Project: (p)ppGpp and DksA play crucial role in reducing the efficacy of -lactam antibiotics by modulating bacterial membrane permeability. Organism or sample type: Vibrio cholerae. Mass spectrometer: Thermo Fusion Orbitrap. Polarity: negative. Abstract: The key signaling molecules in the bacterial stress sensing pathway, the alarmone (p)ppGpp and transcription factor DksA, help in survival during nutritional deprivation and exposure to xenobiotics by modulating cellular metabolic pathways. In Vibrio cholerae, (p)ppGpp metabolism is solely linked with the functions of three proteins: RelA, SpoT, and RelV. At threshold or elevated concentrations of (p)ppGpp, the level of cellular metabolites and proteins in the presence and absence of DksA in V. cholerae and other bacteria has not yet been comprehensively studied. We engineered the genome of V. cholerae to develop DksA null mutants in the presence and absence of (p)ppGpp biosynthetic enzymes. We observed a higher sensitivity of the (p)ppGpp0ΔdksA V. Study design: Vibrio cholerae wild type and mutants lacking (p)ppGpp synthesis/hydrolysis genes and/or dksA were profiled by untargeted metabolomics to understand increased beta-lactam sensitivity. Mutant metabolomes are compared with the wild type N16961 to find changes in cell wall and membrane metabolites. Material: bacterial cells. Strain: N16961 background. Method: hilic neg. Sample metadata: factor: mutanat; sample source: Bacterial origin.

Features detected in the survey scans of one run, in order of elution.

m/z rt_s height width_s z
432.7589 159 7.5e3 18 -
327.0238 161 5.3e4 21 1
379.1010 161 4.4e4 19 1
200.0565 161 4.1e4 23 -
218.9926 161 2.7e4 19 -
325.0792 161 2.4e4 9 -
309.0257 161 2.1e4 18 -
192.9899 161 2.1e4 21 -
450.3591 161 1.9e4 9 -
318.9921 161 1.8e4 21 -
176.0022 161 1.4e4 7 -
417.0569 161 1.3e4 18 -
420.0720 161 1.2e4 7 -
234.9759 161 1.1e4 37 -
487.1319 161 1.0e4 16 -
140.0352 161 9.9e3 30 -
398.0277 161 9.2e3 30 -
403.9040 161 8.4e3 18 -
153.0304 161 8.3e3 25 -
356.8291 161 8.0e3 18 -
277.8025 161 7.8e3 18 -
311.0498 161 7.6e3 16 -
194.9869 161 6.8e3 16 -
464.8601 161 6.3e3 18 -
523.1087 161 5.9e3 14 -
425.0010 161 5.9e3 14 -
347.0735 161 5.7e3 12 -
243.1089 161 5.6e3 14 -
316.9949 162 4.9e4 21 -
330.2036 162 4.2e4 14 -
171.9468 162 1.9e4 18 -
230.1036 162 1.0e4 7 -
466.8573 162 9.8e3 12 -
400.9563 162 9.2e3 21 -
358.8265 162 9.0e3 16 -
282.0466 162 8.3e3 19 -
428.9015 162 6.8e3 21 -
301.0210 162 6.6e3 14 -
328.0789 162 6.5e3 19 -
209.8535 162 6.4e3 19 -
376.9507 162 5.8e3 9 -
366.1802 162 5.3e3 9 -
172.0112 162 5.3e3 21 -
294.0500 162 5.2e3 11 -
508.6886 162 5.1e3 19 -
215.1402 164 4.9e4 7 -
390.9276 164 2.7e4 23 -
185.0568 164 2.1e4 11 -
292.9255 164 1.1e4 16 -
325.0924 164 8.1e3 9 -
201.0255 164 7.8e3 34 -
414.9720 164 7.8e3 16 -
257.8192 166 5.3e4 23 -
255.8222 166 4.7e4 30 -
259.8164 166 1.9e4 14 -
135.9708 166 1.4e4 161 -
322.1542 166 1.3e4 7 -
265.1196 166 1.2e4 7 -
132.0123 166 1.0e4 11 -
261.8925 166 8.3e3 27 -
219.8455 166 5.4e3 18 -
155.0349 168 3.6e4 5 -
91.0035 168 2.6e4 14 -
118.9181 168 2.6e4 50 -
329.0853 168 1.2e4 14 -
309.0954 168 1.0e4 19 -
459.2029 168 7.0e3 18 -
335.0401 168 5.8e3 7 -
440.2421 168 5.7e3 18 -
394.2963 170 2.4e4 9 -
555.8471 170 1.7e4 9 -
202.9874 170 1.3e4 35 -
456.0320 170 1.0e4 7 -
375.2754 170 7.2e3 126 -
400.2806 170 6.0e3 7 -
303.0634 170 5.7e3 11 -
497.8883 171 5.5e4 9 -
495.8912 171 5.2e4 9 -
332.0520 171 4.3e4 7 -
571.8209 171 3.6e4 9 -
316.1879 171 3.5e4 11 -
434.9349 171 3.3e4 9 -
436.9320 171 3.1e4 9 -
499.8857 171 3.0e4 9 -
405.9847 171 2.6e4 9 -
384.0027 171 2.6e4 9 -
573.8181 171 2.5e4 9 -
569.8238 171 2.5e4 9 -
398.2833 171 2.3e4 9 -
375.0449 171 2.2e4 7 -
481.9145 171 2.2e4 9 -
645.7536 171 2.0e4 9 -
356.0966 171 2.0e4 7 -
385.9998 171 1.9e4 9 -
354.0195 171 1.8e4 7 -
541.1903 171 1.8e4 9 -
407.9817 171 1.8e4 9 -
479.9172 171 1.7e4 7 -
647.7510 171 1.7e4 9 -
425.9531 171 1.6e4 9 -
334.0491 171 1.5e4 9 -
384.2678 171 1.5e4 9 -
431.9874 171 1.5e4 5 -
356.0175 171 1.4e4 9 -
553.8499 171 1.3e4 11 -
643.7562 171 1.2e4 9 -
161.0091 171 1.1e4 28 -
405.3125 171 1.1e4 7 -
430.1104 171 1.1e4 7 -
721.6833 171 9.6e3 7 -
359.0710 171 9.4e3 7 -
557.8444 171 8.4e3 7 -
225.0981 173 1.9e4 23 -
326.2087 173 1.4e4 12 -
281.0547 173 1.2e4 9 -
211.0823 173 6.4e3 16 -
314.8850 173 6.3e3 9 -
282.8089 173 5.2e3 11 -
357.2145 175 4.8e4 12 -
155.0017 175 4.0e4 39 -
287.0553 175 3.0e4 12 -
162.0420 175 2.7e4 21 -
87.0450 175 2.1e4 122 -
284.0543 175 2.0e4 7 -
390.2036 175 2.0e4 11 -
300.1929 175 1.8e4 9 -
227.0329 175 1.3e4 57 -
201.1133 175 1.0e4 41 -
289.0525 175 9.7e3 16 -
133.0141 175 9.6e3 23 -
266.7961 175 9.0e3 14 -
704.3568 175 8.3e3 12 -
325.0113 175 8.0e3 18 -
290.8405 175 7.8e3 14 -
371.2301 175 7.6e3 20 -
164.0577 175 7.2e3 19 -
292.8378 175 7.0e3 16 -
276.8248 175 6.9e3 14 -
201.0536 175 6.8e3 7 -
209.0667 177 5.1e4 20 -
71.0137 177 3.3e4 20 -
195.0510 177 3.2e4 18 -
305.0675 177 2.3e4 7 -
300.8693 177 7.8e3 14 -
113.0606 177 6.0e3 16 -
113.0242 178 3.5e4 20 -
99.0086 178 3.3e4 7 -
197.0092 178 3.2e4 7 -
387.2252 178 2.9e4 9 -
336.1585 178 2.6e4 5 -
88.0402 178 2.5e4 9 -
144.0301 178 1.8e4 9 -
362.1723 178 1.8e4 7 -
85.0293 178 1.1e4 21 -
406.9495 178 7.4e3 44 -
125.0355 178 7.0e3 65 -
327.0948 180 5.5e4 5 -
318.1673 180 5.3e4 7 -
116.0352 180 5.1e4 11 -
103.0399 180 4.9e4 7 -
272.1618 180 4.7e4 7 -
261.1246 180 4.3e4 7 -
485.2730 180 3.2e4 5 -
444.2466 180 3.2e4 9 -
324.1334 180 3.2e4 5 -
332.1829 180 3.1e4 7 -
199.0378 180 3.1e4 12 -
161.0454 180 2.9e4 11 -
74.0246 180 2.7e4 9 -
458.2622 180 2.6e4 9 -
103.0035 180 2.1e4 34 -
130.0508 180 2.0e4 11 -
199.0725 180 1.8e4 5 -
189.0404 180 1.7e4 7 -
414.2362 180 1.7e4 7 -
176.0564 180 1.4e4 7 -
247.0396 180 1.0e4 7 -
126.0195 180 9.9e3 12 -
358.2179 180 9.8e3 9 -
143.0349 180 9.3e3 7 -
147.0297 180 7.1e3 46 -
254.9681 180 6.8e3 25 -
175.0611 180 6.1e3 12 -
359.1938 182 5.3e4 5 -
250.9732 182 5.2e4 14 -
132.0301 182 4.0e4 7 -
329.1833 182 3.9e4 7 -
129.0192 182 3.8e4 12 -
298.1774 182 3.8e4 9 -
192.0336 182 3.3e4 5 -
163.0611 182 3.1e4 16 -
154.9655 182 3.1e4 7 -
228.0515 182 2.6e4 7 -
315.1677 182 2.5e4 7 -
165.0225 182 2.5e4 7 -
328.1880 182 2.4e4 7 -
355.0884 182 2.2e4 7 -
345.1782 182 2.2e4 7 -
292.1305 182 2.2e4 7 -
185.9939 182 2.0e4 7 -
